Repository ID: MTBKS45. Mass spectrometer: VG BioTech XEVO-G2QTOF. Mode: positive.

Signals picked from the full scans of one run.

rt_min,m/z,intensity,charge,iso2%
0.18,186.955,9.5e2,-,-
0.39,128.951,9.3e2,-,-
0.69,129.139,1.1e3,-,-
0.70,146.166,4.0e3,1,-
0.71,130.018,2.3e3,1,-
0.72,130.966,2.2e3,-,-
0.72,444.877,1.5e3,-,-
0.72,443.880,1.4e3,-,-
0.72,383.926,8.8e2,-,-
0.72,223.990,1.0e4,-,-
0.72,216.952,7.3e3,-,-
0.72,132.999,3.1e3,1,22
0.72,268.949,1.2e3,-,-
0.72,428.901,1.1e3,-,-
0.72,241.966,9.4e2,-,-
0.72,105.005,9.3e2,-,-
0.72,128.020,1.3e4,-,-
0.72,183.964,2.5e3,-,-
0.72,458.857,2.0e3,-,-
0.72,153.034,1.6e3,-,-
0.72,382.929,1.3e3,-,-
0.72,313.922,1.1e3,-,-
0.72,84.960,6.0e3,-,-
0.72,442.879,3.6e3,-,-
0.72,426.902,2.2e3,-,-
0.72,556.859,1.6e3,1,64
0.72,572.837,1.2e3,1,28
0.72,314.919,1.1e3,-,-
0.72,110.009,3.9e4,-,-
0.72,198.941,1.6e4,1,19
0.72,111.011,7.8e3,-,-
0.72,112.007,7.1e3,1,-
0.72,129.021,2.6e3,-,-
0.72,427.903,1.1e3,-,-
0.72,81.521,9.3e2,-,-
0.73,200.974,1.3e4,-,-
0.73,125.987,1.2e4,1,1
0.73,182.963,7.2e3,-,-
0.73,151.036,6.8e3,-,-
0.73,202.972,4.5e3,1,-
0.73,225.988,3.9e3,-,-
0.73,328.899,3.7e3,1,-
0.73,224.991,3.6e3,-,-
0.73,86.993,2.1e3,-,-
0.73,344.877,1.5e3,-,-
0.73,214.918,8.9e3,1,-
0.73,284.927,1.1e3,-,-
0.73,143.998,1.0e3,-,-
0.73,239.968,3.9e3,1,-
0.73,398.907,2.2e3,1,54
0.73,217.953,1.6e3,-,-
0.73,156.015,1.3e3,1,-
0.73,201.975,4.4e3,-,-
0.73,114.988,3.6e3,-,-
0.73,184.961,2.4e3,-,-
0.73,152.037,1.5e3,-,-
0.73,384.928,1.0e3,-,-
0.73,218.985,1.2e3,-,-
0.74,232.929,1.1e3,-,-
0.74,312.921,2.8e3,-,-
0.74,414.884,1.0e3,-,-
0.74,131.130,1.2e4,1,-
0.75,114.103,7.3e3,-,-
0.75,105.003,8.8e2,-,-
0.78,336.845,3.7e3,-,-
0.78,236.906,1.4e3,1,30
0.78,338.843,9.9e2,-,-
0.78,320.867,5.0e3,1,35
0.78,488.788,1.2e3,-,-
0.79,488.796,1.0e3,-,-
0.80,528.757,1.3e3,-,-
0.80,208.885,6.7e3,-,-
0.80,274.875,4.4e3,-,-
0.80,189.161,2.4e3,1,-
0.80,190.913,1.7e3,-,-
0.80,546.731,1.0e3,-,-
0.80,207.890,9.0e2,-,-
0.80,542.733,6.9e3,1,59
0.80,878.579,8.6e2,-,-
0.80,290.848,2.6e4,-,-
0.80,292.847,9.2e3,-,-
0.80,442.797,2.5e3,1,-
0.80,374.810,1.5e3,-,-
0.80,710.657,1.0e3,-,-
0.80,206.887,2.8e4,-,-
0.80,122.925,1.9e4,1,17
0.80,458.771,7.0e3,1,49
0.80,294.845,1.3e3,-,-
0.81,626.696,1.1e3,-,-
0.81,610.724,8.9e2,-,-
0.81,266.161,3.0e3,1,-
0.81,526.759,2.5e3,-,-
0.81,231.990,1.5e3,1,-
0.81,358.836,1.3e3,-,-
0.81,276.873,1.2e3,-,-
0.81,291.852,1.2e3,-,-
0.81,444.795,9.4e2,-,-
0.81,251.032,1.1e3,-,-
0.82,319.875,1.4e3,-,-
0.83,235.914,1.1e3,-,-
0.83,151.952,2.8e3,-,-
0.83,175.120,2.2e3,-,-
0.83,156.078,1.2e3,-,-
0.83,181.962,1.8e3,1,-
0.84,104.108,1.8e4,1,-
0.84,208.973,1.7e3,-,-
0.84,207.207,9.9e2,-,-
0.85,381.080,4.8e3,1,11
0.85,249.045,8.6e2,1,-
0.85,222.989,3.2e3,-,-
0.85,185.034,9.4e2,-,-
0.86,133.062,1.0e3,-,-
0.86,291.976,9.1e2,-,-
0.86,104.071,4.3e3,1,-
0.86,147.077,5.7e3,-,-
0.86,130.051,1.3e4,-,-
0.87,216.064,1.3e3,-,-
0.87,195.978,1.2e3,-,-
0.87,277.140,1.6e3,-,-
0.87,254.020,1.3e3,-,-
0.87,87.045,1.2e3,-,-
0.87,84.046,1.1e3,-,-
0.87,236.994,2.4e3,-,-
0.87,134.046,1.1e3,-,-
0.87,131.054,1.1e3,-,-
0.88,296.067,3.8e4,1,10
0.88,120.066,7.3e3,1,-
0.88,102.056,2.2e3,1,-
0.88,132.066,1.1e3,-,-
0.88,277.086,9.9e2,-,-
0.88,280.093,2.2e3,-,-
0.88,553.171,2.0e3,1,9
0.88,515.213,1.8e3,1,-
0.88,373.026,1.3e3,-,-
0.88,269.096,1.2e3,-,-
0.88,258.111,4.1e4,1,2
0.89,148.061,3.1e3,1,-
0.89,238.566,9.9e2,-,-
0.89,219.027,3.4e3,-,-
0.89,373.031,1.9e3,1,-
0.89,279.049,1.5e3,-,-
0.90,335.075,2.3e3,1,5
0.90,203.053,2.0e3,-,-
0.90,617.171,1.1e3,-,-
0.90,249.039,1.6e3,-,-
0.90,280.096,8.6e2,-,-
0.90,127.040,9.3e2,-,-
0.92,285.015,9.0e2,-,-
0.92,173.022,1.1e3,-,-
0.93,247.059,1.6e3,-,-
0.94,163.061,1.1e3,-,-
0.94,255.109,1.4e3,-,-
0.95,455.117,1.2e4,1,11
0.95,532.225,1.1e4,1,-
0.95,191.104,1.3e3,1,-
0.95,353.086,1.5e3,1,-
0.95,439.143,1.0e3,-,-
0.96,399.111,1.3e3,-,-
0.96,400.120,1.1e3,-,-
0.96,154.027,9.9e2,-,-
0.96,231.135,2.4e3,-,-
0.96,70.066,1.5e4,1,-
0.96,116.071,4.3e5,1,1
0.96,365.105,1.9e3,1,-
0.97,381.080,1.9e4,1,12
0.97,458.188,2.6e4,1,5
0.97,620.242,6.8e3,-,-
0.97,162.077,1.3e3,-,-
0.97,800.306,1.1e3,1,14
0.98,621.247,2.0e3,-,-
0.99,271.082,1.7e3,-,-
0.99,128.044,1.2e3,-,-
0.99,145.050,8.2e3,1,-
0.99,97.029,2.7e3,-,-
0.99,196.047,2.3e3,-,-
0.99,289.093,2.2e3,1,-
0.99,127.040,1.5e4,-,-
0.99,85.029,6.2e3,-,-
0.99,487.167,1.6e3,1,-
0.99,182.032,1.5e3,-,-
0.99,358.099,1.4e3,-,-
1.00,325.114,1.0e4,1,3
1.00,163.061,3.9e3,1,-
1.00,109.030,1.7e3,1,-
1.00,69.034,1.4e3,-,-
1.00,505.178,1.1e3,-,-
1.00,523.191,1.0e3,1,-
1.00,685.244,9.5e2,-,-
1.00,173.093,1.1e3,-,-
1.00,343.125,2.4e3,1,-
1.00,543.134,3.1e3,1,-
1.00,99.045,1.4e3,-,-
1.02,622.255,1.1e3,-,-
1.03,118.087,7.3e3,1,-
1.03,460.203,7.1e3,1,6
1.03,622.261,1.0e3,1,-
1.04,72.082,1.5e3,-,-
1.08,365.107,2.5e3,1,-
1.08,396.036,1.3e3,-,-
1.09,541.144,9.0e2,-,-
